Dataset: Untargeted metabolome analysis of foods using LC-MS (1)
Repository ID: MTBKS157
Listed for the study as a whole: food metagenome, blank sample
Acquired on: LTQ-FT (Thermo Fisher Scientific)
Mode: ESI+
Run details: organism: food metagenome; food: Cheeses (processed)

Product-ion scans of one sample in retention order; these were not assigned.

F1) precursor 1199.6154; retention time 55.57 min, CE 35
1181.461 ... 0.06
1034.553 ... 0.55
953.472 ... 0.44
887.444 ... 0.43
882.524 ... 1.00
859.614 ... 0.05
788.393 ... 0.08
717.463 ... 0.12
638.412 ... 0.24
570.363 ... 0.08

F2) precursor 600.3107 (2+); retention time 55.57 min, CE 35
1034.510 ... 0.49
887.560 ... 0.58
882.453 ... 0.36
788.384 ... 0.13
638.419 ... 0.98
562.256 ... 1.00
517.696 ... 0.09
318.262 ... 0.08
313.205 ... 0.09
247.104 ... 0.06

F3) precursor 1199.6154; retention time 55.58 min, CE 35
1035.581 ... 0.13
1034.433 ... 0.50
954.535 ... 0.12
953.426 ... 0.46
888.461 ... 0.10
887.503 ... 0.47
883.474 ... 0.21
882.438 ... 1.00
788.416 ... 0.12
638.321 ... 0.25

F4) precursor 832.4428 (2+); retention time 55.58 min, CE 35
1339.277 ... 0.15
977.612 ... 0.51
930.695 ... 1.00
737.998 ... 0.17
683.523 ... 0.17
675.504 ... 0.26
654.136 ... 0.18
606.911 ... 0.12
588.620 ... 0.15
508.229 ... 0.27

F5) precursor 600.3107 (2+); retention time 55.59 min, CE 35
1034.526 ... 0.51
888.531 ... 0.14
887.440 ... 0.54
882.472 ... 0.33
788.404 ... 0.15
639.455 ... 0.18
638.373 ... 0.86
563.343 ... 0.13
562.303 ... 1.00
313.176 ... 0.15

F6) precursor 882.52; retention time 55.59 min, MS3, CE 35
864.539 ... 0.07
717.483 ... 1.00
638.396 ... 0.93
599.996 ... 0.06
570.276 ... 0.65
542.602 ... 0.06
473.285 ... 0.14
471.348 ... 0.16
425.340 ... 0.08
326.214 ... 0.24

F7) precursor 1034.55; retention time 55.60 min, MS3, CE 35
1016.333 ... 0.77
1006.496 ... 1.00
989.457 ... 0.26
963.583 ... 0.31
935.696 ... 0.44
917.572 ... 0.25
808.583 ... 0.54
790.456 ... 0.94
717.475 ... 0.41
709.447 ... 0.45

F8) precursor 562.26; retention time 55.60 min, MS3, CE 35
544.367 ... 0.17
534.309 ... 1.00
517.138 ... 0.09
491.272 ... 0.25
463.356 ... 0.18
420.263 ... 0.09
415.155 ... 0.06
392.302 ... 0.11
262.165 ... 0.08
245.167 ... 0.07

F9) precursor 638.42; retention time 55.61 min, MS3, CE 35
620.371 ... 0.12
551.399 ... 0.03
473.305 ... 1.00
445.289 ... 0.33
412.163 ... 0.12
326.158 ... 0.52
313.215 ... 0.02
247.083 ... 0.05
245.198 ... 0.02
227.066 ... 0.19

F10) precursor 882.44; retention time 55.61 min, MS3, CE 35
864.438 ... 0.09
717.355 ... 1.00
699.514 ... 0.07
689.471 ... 0.13
638.427 ... 0.81
570.277 ... 0.56
473.330 ... 0.13
471.300 ... 0.12
425.365 ... 0.10
326.325 ... 0.11

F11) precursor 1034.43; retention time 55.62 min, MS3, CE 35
1016.489 ... 0.69
1006.523 ... 1.00
963.598 ... 0.31
935.502 ... 0.27
917.406 ... 0.28
892.351 ... 0.23
808.224 ... 0.24
790.467 ... 0.95
717.373 ... 0.30
453.057 ... 0.30

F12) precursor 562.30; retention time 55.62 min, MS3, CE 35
544.272 ... 0.15
534.305 ... 1.00
517.239 ... 0.10
493.362 ... 0.05
491.226 ... 0.27
463.268 ... 0.18
420.275 ... 0.12
415.158 ... 0.09
392.315 ... 0.10
349.273 ... 0.07

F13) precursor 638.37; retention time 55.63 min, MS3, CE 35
620.457 ... 0.17
473.275 ... 1.00
445.191 ... 0.49
412.208 ... 0.12
374.256 ... 0.08
326.165 ... 0.67
246.986 ... 0.14
245.177 ... 0.08
227.005 ... 0.25
199.152 ... 0.07

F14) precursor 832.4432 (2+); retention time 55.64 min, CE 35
1189.363 ... 0.16
1156.642 ... 0.22
1057.584 ... 0.94
814.334 ... 0.15
809.363 ... 0.14
757.756 ... 0.17
607.380 ... 1.00
508.387 ... 0.32
475.354 ... 0.12
473.225 ... 0.19

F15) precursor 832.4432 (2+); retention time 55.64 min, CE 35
1255.740 ... 0.05
1189.320 ... 0.07
1156.554 ... 0.11
1057.578 ... 1.00
908.522 ... 0.13
757.913 ... 0.17
607.229 ... 0.80
583.458 ... 0.04
508.270 ... 0.17
475.229 ... 0.05

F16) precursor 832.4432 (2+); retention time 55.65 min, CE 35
1189.317 ... 0.07
1156.508 ... 0.08
1058.565 ... 0.26
1057.596 ... 1.00
908.490 ... 0.14
757.929 ... 0.17
608.305 ... 0.13
607.258 ... 0.72
508.238 ... 0.17
475.296 ... 0.07

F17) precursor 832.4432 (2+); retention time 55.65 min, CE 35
1059.566 ... 1.00
1058.588 ... 0.80
1057.443 ... 0.32
909.557 ... 0.13
758.577 ... 0.33
609.402 ... 0.26
608.322 ... 0.54
607.295 ... 0.73
509.159 ... 0.14
508.239 ... 0.19

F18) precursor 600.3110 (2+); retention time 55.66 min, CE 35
1035.620 ... 0.15
1034.528 ... 0.41
888.470 ... 0.16
887.462 ... 0.60
882.437 ... 0.34
639.468 ... 0.17
638.368 ... 0.94
563.334 ... 0.14
562.290 ... 1.00
313.232 ... 0.16

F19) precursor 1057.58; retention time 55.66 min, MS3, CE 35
1040.658 ... 0.09
1039.478 ... 0.12
960.511 ... 0.09
908.579 ... 0.91
880.481 ... 0.17
809.467 ... 0.44
583.375 ... 1.00
566.309 ... 0.13
455.305 ... 0.15
453.249 ... 0.12

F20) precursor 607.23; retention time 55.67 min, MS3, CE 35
589.455 ... 0.02
579.340 ... 0.07
508.263 ... 1.00
490.296 ... 0.02
480.260 ... 0.09
462.386 ... 0.02
413.357 ... 0.09
411.134 ... 0.01
409.256 ... 0.05
367.336 ... 0.01

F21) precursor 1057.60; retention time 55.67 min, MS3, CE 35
908.620 ... 0.92
890.408 ... 0.10
880.583 ... 0.10
809.501 ... 0.28
585.523 ... 0.11
583.464 ... 1.00
566.260 ... 0.09
475.202 ... 0.12
455.343 ... 0.14
453.184 ... 0.17

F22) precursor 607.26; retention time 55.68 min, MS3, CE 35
589.378 ... 0.02
579.314 ... 0.11
508.252 ... 1.00
490.340 ... 0.02
480.260 ... 0.06
413.309 ... 0.12
411.411 ... 0.01
409.186 ... 0.06
196.862 ... 0.01

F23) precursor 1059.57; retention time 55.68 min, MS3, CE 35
910.624 ... 0.78
909.801 ... 0.76
908.618 ... 0.57
893.685 ... 0.40
873.945 ... 0.59
811.582 ... 0.63
810.874 ... 0.42
584.448 ... 0.72
583.479 ... 1.00
456.338 ... 0.41

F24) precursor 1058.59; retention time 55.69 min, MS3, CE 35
909.595 ... 0.76
908.775 ... 0.38
892.740 ... 0.16
810.444 ... 0.37
584.407 ... 0.79
583.429 ... 1.00
565.234 ... 0.13
476.516 ... 0.19
455.301 ... 0.13
454.298 ... 0.23

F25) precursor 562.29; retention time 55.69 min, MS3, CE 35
544.404 ... 0.17
534.352 ... 1.00
517.178 ... 0.13
491.221 ... 0.18
463.259 ... 0.17
420.274 ... 0.10
415.248 ... 0.06
392.169 ... 0.12
349.041 ... 0.08
245.191 ... 0.09

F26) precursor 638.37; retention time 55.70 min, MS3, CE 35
620.294 ... 0.13
602.633 ... 0.04
592.483 ... 0.05
473.257 ... 1.00
455.238 ... 0.04
445.297 ... 0.42
412.225 ... 0.14
326.208 ... 0.55
246.843 ... 0.15
227.104 ... 0.11

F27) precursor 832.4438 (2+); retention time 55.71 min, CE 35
1401.992 ... 0.48
1305.956 ... 0.65
1094.905 ... 0.76
1057.615 ... 1.00
908.869 ... 0.32
686.617 ... 0.43
650.586 ... 0.39
649.303 ... 0.43
607.216 ... 1.00
398.611 ... 0.63

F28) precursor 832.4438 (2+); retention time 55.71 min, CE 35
1189.444 ... 0.06
1156.701 ... 0.08
1057.569 ... 1.00
908.565 ... 0.12
757.918 ... 0.16
607.350 ... 0.77
606.730 ... 0.07
583.388 ... 0.04
508.251 ... 0.20
475.360 ... 0.05

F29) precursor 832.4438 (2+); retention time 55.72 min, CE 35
1189.527 ... 0.05
1156.651 ... 0.09
1058.601 ... 0.27
1057.560 ... 1.00
908.519 ... 0.12
758.013 ... 0.15
608.340 ... 0.12
607.260 ... 0.81
508.197 ... 0.17
475.335 ... 0.04

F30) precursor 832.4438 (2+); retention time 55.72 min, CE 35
1059.550 ... 0.65
1058.589 ... 1.00
1057.717 ... 0.78
909.539 ... 0.12
759.098 ... 0.13
758.275 ... 0.20
608.281 ... 0.70
607.217 ... 0.99
509.254 ... 0.14
508.177 ... 0.28

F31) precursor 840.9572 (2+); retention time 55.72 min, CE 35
1293.245 ... 0.18
1099.134 ... 0.18
1073.577 ... 1.00
1068.328 ... 0.11
803.713 ... 0.14
607.273 ... 0.80
474.388 ... 0.14
473.338 ... 0.28
361.370 ... 0.11
342.133 ... 0.12

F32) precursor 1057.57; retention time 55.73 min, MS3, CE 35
1040.552 ... 0.13
1039.589 ... 0.09
908.600 ... 0.98
890.507 ... 0.12
880.608 ... 0.21
809.526 ... 0.26
583.488 ... 1.00
566.331 ... 0.11
455.423 ... 0.22
453.089 ... 0.14

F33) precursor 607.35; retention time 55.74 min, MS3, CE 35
589.518 ... 0.03
579.271 ... 0.10
508.167 ... 1.00
480.205 ... 0.08
413.313 ... 0.11
409.166 ... 0.05
395.226 ... 0.01

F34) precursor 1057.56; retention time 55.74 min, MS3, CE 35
1039.450 ... 0.14
908.548 ... 1.00
880.600 ... 0.11
809.515 ... 0.33
583.349 ... 0.94
566.328 ... 0.14
565.502 ... 0.09
455.344 ... 0.17
453.209 ... 0.08
425.240 ... 0.09

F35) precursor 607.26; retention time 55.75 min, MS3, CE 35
589.427 ... 0.03
579.247 ... 0.07
561.479 ... 0.02
508.777 ... 0.01
508.177 ... 1.00
480.280 ... 0.07
413.407 ... 0.10
409.145 ... 0.05
395.321 ... 0.03
296.220 ... 0.02

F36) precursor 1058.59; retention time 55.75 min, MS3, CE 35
1040.450 ... 0.18
909.594 ... 0.99
908.426 ... 0.11
584.348 ... 1.00
583.327 ... 0.17
566.419 ... 0.13
565.493 ... 0.15
539.334 ... 0.11
472.877 ... 0.09
454.349 ... 0.09

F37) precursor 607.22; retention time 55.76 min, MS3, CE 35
589.487 ... 0.03
579.345 ... 0.12
508.333 ... 1.00
480.162 ... 0.06
462.452 ... 0.03
421.541 ... 0.02
413.345 ... 0.06
409.180 ... 0.07
367.463 ... 0.03
296.277 ... 0.03

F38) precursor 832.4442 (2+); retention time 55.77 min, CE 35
1255.586 ... 0.05
1189.511 ... 0.07
1156.533 ... 0.10
1057.599 ... 1.00
908.602 ... 0.13
757.890 ... 0.19
607.324 ... 0.80
508.251 ... 0.19
475.358 ... 0.05
409.219 ... 0.05

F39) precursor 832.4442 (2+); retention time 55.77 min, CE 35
1189.359 ... 0.06
1156.572 ... 0.13
1058.583 ... 0.28
1057.569 ... 1.00
908.553 ... 0.12
757.974 ... 0.19
608.353 ... 0.14
607.281 ... 0.85
508.211 ... 0.18
475.272 ... 0.06

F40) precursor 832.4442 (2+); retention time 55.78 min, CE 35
1059.544 ... 0.48
1058.600 ... 1.00
1057.666 ... 0.69
908.644 ... 0.12
758.392 ... 0.29
609.391 ... 0.12
608.248 ... 0.55
607.264 ... 0.99
508.302 ... 0.14
475.360 ... 0.10

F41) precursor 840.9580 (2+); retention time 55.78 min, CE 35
1320.691 ... 0.29
1221.599 ... 0.31
1102.411 ... 0.30
1073.549 ... 1.00
895.754 ... 0.24
782.773 ... 0.23
709.325 ... 0.38
607.336 ... 0.97
474.463 ... 0.85
473.380 ... 0.30

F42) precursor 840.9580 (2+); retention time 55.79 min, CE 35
1074.425 ... 0.54
1073.559 ... 1.00
824.756 ... 0.43
775.695 ... 0.30
760.027 ... 0.23
734.989 ... 0.23
608.266 ... 0.30
607.319 ... 0.58
475.021 ... 0.24
473.447 ... 0.27

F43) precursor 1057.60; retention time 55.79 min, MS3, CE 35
1040.555 ... 0.08
960.463 ... 0.07
908.551 ... 0.95
880.650 ... 0.16
809.546 ... 0.18
583.448 ... 1.00
566.453 ... 0.15
455.246 ... 0.12
453.203 ... 0.13
425.282 ... 0.10

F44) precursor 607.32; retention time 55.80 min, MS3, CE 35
589.520 ... 0.03
579.212 ... 0.10
508.312 ... 1.00
490.388 ... 0.02
480.303 ... 0.09
413.296 ... 0.13
409.170 ... 0.06
395.337 ... 0.01
296.315 ... 0.01

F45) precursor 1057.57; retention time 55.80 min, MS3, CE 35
908.483 ... 1.00
880.580 ... 0.16
809.589 ... 0.39
583.494 ... 0.94
566.422 ... 0.08
565.388 ... 0.08
472.492 ... 0.07
455.426 ... 0.16
453.222 ... 0.17
425.096 ... 0.08

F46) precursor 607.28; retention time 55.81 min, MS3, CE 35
589.171 ... 0.02
579.328 ... 0.09
508.267 ... 1.00
480.288 ... 0.06
413.307 ... 0.12
409.141 ... 0.06
296.289 ... 0.03

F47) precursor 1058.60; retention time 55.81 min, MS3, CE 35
1040.479 ... 0.27
909.715 ... 1.00
908.423 ... 0.35
892.403 ... 0.18
881.328 ... 0.41
810.487 ... 0.74
584.501 ... 0.87
583.420 ... 0.35
475.368 ... 0.22
472.556 ... 0.28

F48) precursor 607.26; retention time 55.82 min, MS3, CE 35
589.164 ... 0.04
579.455 ... 0.03
508.269 ... 1.00
480.078 ... 0.10
462.164 ... 0.04
413.349 ... 0.16
411.277 ... 0.03
409.310 ... 0.05
296.018 ... 0.03
197.219 ... 0.03

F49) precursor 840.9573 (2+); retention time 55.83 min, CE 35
1437.586 ... 0.50
1129.231 ... 0.58
1074.447 ... 1.00
1057.611 ... 0.66
1010.672 ... 0.40
823.475 ... 0.44
775.809 ... 0.66
607.125 ... 0.44
508.302 ... 0.46
409.074 ... 0.41

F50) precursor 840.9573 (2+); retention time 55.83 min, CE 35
1073.566 ... 1.00
919.527 ... 0.31
822.246 ... 0.48
803.727 ... 0.33
775.986 ... 0.53
734.364 ... 0.38
709.331 ... 0.31
607.216 ... 0.32
474.484 ... 0.34
473.311 ... 0.62

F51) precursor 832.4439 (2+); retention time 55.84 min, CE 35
1061.573 ... 0.29
1060.695 ... 0.88
1059.956 ... 0.94
1058.703 ... 0.49
908.847 ... 0.25
759.268 ... 0.31
609.360 ... 0.71
608.263 ... 0.60
607.338 ... 1.00
509.097 ... 0.31

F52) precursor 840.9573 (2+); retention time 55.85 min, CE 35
1180.946 ... 0.25
1075.632 ... 1.00
1074.187 ... 0.59
1023.380 ... 0.26
833.556 ... 0.31
813.344 ... 0.31
758.043 ... 0.35
710.648 ... 0.44
609.422 ... 0.31
607.295 ... 0.61

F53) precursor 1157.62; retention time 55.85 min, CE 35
1139.668 ... 0.10
1058.604 ... 0.11
1008.630 ... 1.00
1007.494 ... 0.39
683.501 ... 0.86
682.442 ... 0.67
655.688 ... 0.10
585.353 ... 0.14
584.281 ... 0.13
567.380 ... 0.09

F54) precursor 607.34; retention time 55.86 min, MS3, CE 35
579.751 ... 0.09
561.706 ... 0.04
508.167 ... 1.00
480.175 ... 0.18
477.694 ... 0.07
412.691 ... 0.03
409.215 ... 0.02
395.487 ... 0.07
367.136 ... 0.05

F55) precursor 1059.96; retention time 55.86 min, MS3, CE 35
1041.469 ... 0.24
908.736 ... 0.23
891.599 ... 0.26
586.641 ... 0.31
585.711 ... 0.26
567.342 ... 1.00
486.471 ... 0.18
454.512 ... 0.37
439.163 ... 0.33
358.006 ... 0.20

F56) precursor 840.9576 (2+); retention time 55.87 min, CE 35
1074.411 ... 1.00
1073.478 ... 0.41
775.305 ... 0.45
711.616 ... 0.46
706.256 ... 0.28
653.081 ... 0.28
646.313 ... 0.35
613.521 ... 0.31
608.437 ... 0.33
607.254 ... 0.95

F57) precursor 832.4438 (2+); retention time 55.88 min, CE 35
1159.759 ... 0.18
1060.648 ... 0.90
1059.542 ... 1.00
1058.578 ... 0.43
909.879 ... 0.20
759.271 ... 0.49
609.296 ... 0.45
608.276 ... 1.00
607.252 ... 0.41
508.359 ... 0.24

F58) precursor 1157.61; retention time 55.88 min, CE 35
1057.717 ... 0.16
1008.536 ... 0.44
1007.583 ... 0.70
909.564 ... 0.12
908.595 ... 0.11
683.367 ... 0.24
682.477 ... 1.00
655.550 ... 0.10
585.373 ... 0.09
583.507 ... 0.17

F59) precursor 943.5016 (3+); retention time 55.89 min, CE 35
1999.674 ... 1.00
1992.689 ... 0.09
1990.179 ... 0.06
1989.139 ... 0.23
1984.001 ... 0.17
1980.077 ... 0.06
1967.948 ... 0.06
1963.613 ... 0.06
1959.410 ... 0.15
1927.713 ... 0.24

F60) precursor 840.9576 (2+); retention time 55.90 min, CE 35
1514.935 ... 0.55
1188.017 ... 0.56
1105.433 ... 0.85
1062.367 ... 0.48
818.789 ... 0.54
756.941 ... 0.53
702.092 ... 0.70
631.083 ... 0.77
608.139 ... 0.73
607.174 ... 1.00

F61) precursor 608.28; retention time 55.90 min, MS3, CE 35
589.260 ... 0.09
580.358 ... 0.07
509.271 ... 1.00
508.290 ... 0.75
480.389 ... 0.06
477.160 ... 0.08
414.544 ... 0.06
413.353 ... 0.33
340.406 ... 0.08
248.068 ... 0.10

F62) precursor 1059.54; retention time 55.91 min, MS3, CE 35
1041.564 ... 0.24
910.596 ... 1.00
891.838 ... 0.32
810.537 ... 0.28
654.198 ... 0.24
585.814 ... 0.32
584.356 ... 0.42
475.332 ... 0.33
473.623 ... 0.48
452.955 ... 0.35

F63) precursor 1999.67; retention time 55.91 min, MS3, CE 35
1997.638 ... 0.33
1995.588 ... 0.27
1988.724 ... 0.34
1987.918 ... 0.83
1982.444 ... 0.61
1977.928 ... 0.46
1976.289 ... 0.75
1947.166 ... 0.65
1923.837 ... 1.00
1878.437 ... 0.25

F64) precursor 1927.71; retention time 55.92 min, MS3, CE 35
1921.712 ... 0.15
1911.429 ... 1.00
1906.285 ... 0.12
1902.076 ... 0.33
1897.366 ... 0.31
1881.935 ... 0.12
1874.079 ... 0.15
1861.801 ... 0.34
1760.608 ... 0.24
1431.671 ... 0.12

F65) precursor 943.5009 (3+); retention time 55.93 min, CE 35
1996.537 ... 0.58
1993.466 ... 1.00
1992.475 ... 0.36
1984.330 ... 0.26
1974.437 ... 0.48
1963.120 ... 0.64
1957.889 ... 0.56
1938.371 ... 0.24
1908.252 ... 0.52
1904.771 ... 0.53

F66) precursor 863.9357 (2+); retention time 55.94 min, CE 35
1622.533 ... 0.30
1410.649 ... 0.71
1120.676 ... 0.24
1119.533 ... 0.21
846.778 ... 0.33
841.645 ... 1.00
836.501 ... 0.39
695.462 ... 0.33
621.093 ... 0.22
418.037 ... 0.19

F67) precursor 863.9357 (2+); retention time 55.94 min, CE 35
1412.008 ... 0.58
1085.758 ... 0.67
846.825 ... 0.65
781.720 ... 0.60
765.443 ... 0.68
745.377 ... 0.67
706.936 ... 0.84
706.257 ... 1.00
471.397 ... 0.66
469.376 ... 0.79

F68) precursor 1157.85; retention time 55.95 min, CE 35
1093.195 ... 0.14
1084.340 ... 0.16
1060.451 ... 0.24
1058.572 ... 0.18
1008.541 ... 1.00
1007.415 ... 0.14
909.599 ... 0.26
683.480 ... 0.67
682.544 ... 0.76
583.701 ... 0.12

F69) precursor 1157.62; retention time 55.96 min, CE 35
1052.537 ... 0.09
1008.723 ... 0.61
1007.487 ... 0.52
990.635 ... 0.12
890.165 ... 0.08
683.512 ... 0.27
682.562 ... 1.00
655.562 ... 0.08
654.514 ... 0.13
583.342 ... 0.09

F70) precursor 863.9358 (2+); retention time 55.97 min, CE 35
1252.399 ... 0.13
1057.638 ... 1.00
908.490 ... 0.15
855.116 ... 0.13
789.212 ... 0.49
781.774 ... 0.12
707.933 ... 0.27
706.356 ... 0.19
670.257 ... 0.43
570.858 ... 0.14

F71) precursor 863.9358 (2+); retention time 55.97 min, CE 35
1252.450 ... 0.14
1156.586 ... 0.26
1057.555 ... 0.91
908.445 ... 0.29
789.352 ... 0.61
708.433 ... 0.14
670.258 ... 1.00
583.682 ... 0.10
571.127 ... 0.24
475.192 ... 0.14

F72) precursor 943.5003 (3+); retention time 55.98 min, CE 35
1992.520 ... 1.00
1965.735 ... 0.55
1943.390 ... 0.57
1926.141 ... 0.64
1757.336 ... 0.75
1057.534 ... 0.35
1032.700 ... 0.47
893.844 ... 0.48
886.503 ... 0.51
740.251 ... 0.81

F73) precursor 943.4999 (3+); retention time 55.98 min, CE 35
1999.068 ... 0.45
1994.864 ... 0.41
1994.102 ... 1.00
1986.133 ... 0.54
1935.701 ... 0.31
1868.934 ... 0.37
1057.434 ... 0.35
1032.597 ... 0.48
886.505 ... 0.39
740.337 ... 0.78

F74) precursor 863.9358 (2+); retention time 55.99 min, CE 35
1157.654 ... 0.24
1156.631 ... 0.23
1058.673 ... 1.00
1057.574 ... 0.61
847.792 ... 0.24
789.686 ... 0.67
671.601 ... 0.31
670.903 ... 0.28
670.207 ... 0.63
571.124 ... 0.22

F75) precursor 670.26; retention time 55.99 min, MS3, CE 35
642.466 ... 0.07
571.266 ... 1.00
553.385 ... 0.12
551.398 ... 0.05
496.254 ... 0.02
473.761 ... 0.02
472.263 ... 0.23
413.101 ... 0.24
395.384 ... 0.06
296.243 ... 0.03

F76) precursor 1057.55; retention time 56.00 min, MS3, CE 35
908.654 ... 0.92
891.533 ... 0.64
753.460 ... 0.42
601.355 ... 1.00
362.186 ... 0.59

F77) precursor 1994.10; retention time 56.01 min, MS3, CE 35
1980.600 ... 0.23
1978.954 ... 0.69
1976.043 ... 0.25
1970.876 ... 0.53
1968.194 ... 0.58
1962.853 ... 0.36
1926.971 ... 1.00
1920.386 ... 0.39
1919.347 ... 0.68
1908.840 ... 0.57

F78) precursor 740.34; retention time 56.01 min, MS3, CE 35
729.639 ... 0.23
662.112 ... 0.10
293.032 ... 1.00
251.606 ... 0.22

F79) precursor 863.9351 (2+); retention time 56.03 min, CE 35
1085.794 ... 0.97
847.583 ... 0.94
846.567 ... 0.82
842.626 ... 0.74
836.968 ... 0.69
809.518 ... 1.00
779.744 ... 0.74
716.279 ... 0.75
709.179 ... 0.69
695.716 ... 0.71

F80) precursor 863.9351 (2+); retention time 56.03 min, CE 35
1252.397 ... 0.10
1156.578 ... 0.13
1057.621 ... 1.00
1007.563 ... 0.07
908.521 ... 0.21
842.076 ... 0.06
789.416 ... 0.57
670.325 ... 0.62
571.180 ... 0.24
475.342 ... 0.14

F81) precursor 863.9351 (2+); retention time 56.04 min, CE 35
1157.613 ... 0.16
1058.665 ... 1.00
1057.578 ... 0.48
908.442 ... 0.15
789.809 ... 0.69
781.814 ... 0.14
780.658 ... 0.13
671.324 ... 0.45
670.308 ... 1.00
571.350 ... 0.25

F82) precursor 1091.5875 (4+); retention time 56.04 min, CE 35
1990.196 ... 0.17
1981.606 ... 0.20
1980.923 ... 1.00
1974.865 ... 0.65
1967.814 ... 0.54
1955.044 ... 0.14
1946.673 ... 0.25
1943.494 ... 0.47
1940.101 ... 0.18
1898.187 ... 0.11

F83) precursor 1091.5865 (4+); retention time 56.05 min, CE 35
1997.027 ... 0.17
1993.924 ... 1.00
1983.563 ... 0.15
1976.694 ... 0.18
1973.056 ... 0.67
1965.746 ... 0.46
1962.494 ... 0.30
1945.252 ... 0.91
1915.357 ... 0.34
1874.570 ... 0.28

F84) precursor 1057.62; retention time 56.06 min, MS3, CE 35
1050.529 ... 0.67
906.549 ... 0.40
425.101 ... 1.00
407.750 ... 0.50

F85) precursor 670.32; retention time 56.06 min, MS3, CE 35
652.696 ... 0.37
652.089 ... 0.38
644.949 ... 0.11
571.287 ... 1.00
553.593 ... 0.59
550.852 ... 0.52
452.008 ... 0.16

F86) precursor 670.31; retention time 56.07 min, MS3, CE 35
571.317 ... 0.85
386.879 ... 0.77
193.939 ... 1.00

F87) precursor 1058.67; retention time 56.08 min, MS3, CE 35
746.845 ... 0.11
600.108 ... 0.21
551.320 ... 1.00
532.677 ... 0.15

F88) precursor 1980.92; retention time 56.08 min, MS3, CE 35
1976.709 ... 1.00
1973.325 ... 0.63
1963.693 ... 0.21
1962.332 ... 0.37
1960.383 ... 0.37
1957.983 ... 0.52
1929.829 ... 0.68
1926.768 ... 0.22
1917.538 ... 0.22
1881.570 ... 0.41

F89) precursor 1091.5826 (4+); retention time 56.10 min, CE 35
1993.821 ... 0.22
1990.701 ... 0.14
1979.678 ... 0.17
1973.183 ... 0.19
1968.123 ... 0.43
1964.815 ... 0.15
1956.252 ... 1.00
1946.345 ... 0.42
1930.411 ... 0.34
1919.144 ... 0.69

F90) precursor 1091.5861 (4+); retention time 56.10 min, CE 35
1980.486 ... 0.10
1976.485 ... 0.20
1959.137 ... 0.25
1958.048 ... 0.28
1954.450 ... 0.12
1949.988 ... 0.15
1947.967 ... 0.07
1939.942 ... 0.29
1937.524 ... 0.28
1925.278 ... 1.00

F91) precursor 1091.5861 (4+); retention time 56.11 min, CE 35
1998.624 ... 1.00
1997.713 ... 0.09
1987.513 ... 0.06
1984.026 ... 0.05
1962.639 ... 0.08
1961.334 ... 0.07
1956.816 ... 0.05
1940.332 ... 0.13
1889.004 ... 0.19
1870.903 ... 0.05

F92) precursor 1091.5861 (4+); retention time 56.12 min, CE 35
1987.871 ... 0.05
1985.021 ... 0.50
1977.117 ... 0.15
1968.902 ... 1.00
1966.364 ... 0.15
1950.325 ... 0.19
1943.438 ... 0.03
1941.740 ... 0.11
1915.610 ... 0.03
1864.451 ... 0.10

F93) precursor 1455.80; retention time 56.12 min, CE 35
1437.689 ... 1.00
1432.741 ... 0.27
1414.473 ... 0.55
1305.778 ... 0.52
1211.614 ... 0.44
1163.099 ... 0.28
1156.824 ... 0.54
1060.438 ... 0.61
1047.808 ... 0.29
851.694 ... 0.29

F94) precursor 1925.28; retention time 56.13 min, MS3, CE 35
1919.434 ... 0.56
1916.811 ... 0.11
1913.209 ... 0.19
1911.114 ... 0.22
1902.245 ... 0.10
1899.539 ... 0.25
1868.556 ... 1.00
1848.117 ... 0.10
1823.894 ... 0.24
1821.313 ... 0.15

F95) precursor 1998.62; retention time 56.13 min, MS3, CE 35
1996.774 ... 0.08
1991.052 ... 0.22
1983.828 ... 0.14
1980.586 ... 0.20
1954.646 ... 0.28
1953.572 ... 0.20
1943.129 ... 0.16
1931.260 ... 0.09
1912.609 ... 1.00
1866.075 ... 0.30

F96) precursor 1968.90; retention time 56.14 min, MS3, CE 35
1965.784 ... 0.63
1964.625 ... 0.15
1959.720 ... 0.09
1957.961 ... 0.07
1937.249 ... 0.06
1928.387 ... 0.12
1926.513 ... 0.49
1909.300 ... 0.05
1908.347 ... 1.00
1785.173 ... 0.09

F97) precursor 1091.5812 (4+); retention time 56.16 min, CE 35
1994.975 ... 0.11
1993.140 ... 0.13
1981.979 ... 0.23
1974.019 ... 0.13
1965.419 ... 0.94
1961.546 ... 0.24
1954.334 ... 1.00
1934.598 ... 0.19
1911.955 ... 0.09
1895.345 ... 0.20

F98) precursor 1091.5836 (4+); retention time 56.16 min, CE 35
1998.415 ... 0.11
1992.703 ... 0.13
1986.655 ... 0.08
1977.034 ... 0.13
1975.276 ... 0.15
1969.773 ... 0.32
1967.519 ... 1.00
1934.519 ... 0.12
1927.076 ... 0.18
1910.977 ... 0.18

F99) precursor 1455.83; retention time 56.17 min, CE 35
1437.892 ... 0.48
1427.566 ... 0.21
1412.202 ... 0.25
1305.192 ... 0.26
1211.836 ... 0.28
1060.922 ... 1.00
1059.765 ... 0.52
1058.729 ... 0.33
800.823 ... 0.30
676.372 ... 0.18

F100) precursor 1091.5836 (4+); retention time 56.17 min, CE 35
1999.625 ... 0.03
1982.966 ... 1.00
1979.050 ... 0.04
1974.493 ... 0.07
1969.421 ... 0.03
1962.971 ... 0.11
1941.325 ... 0.05
1935.706 ... 0.03
1932.562 ... 0.04
1822.578 ... 0.04
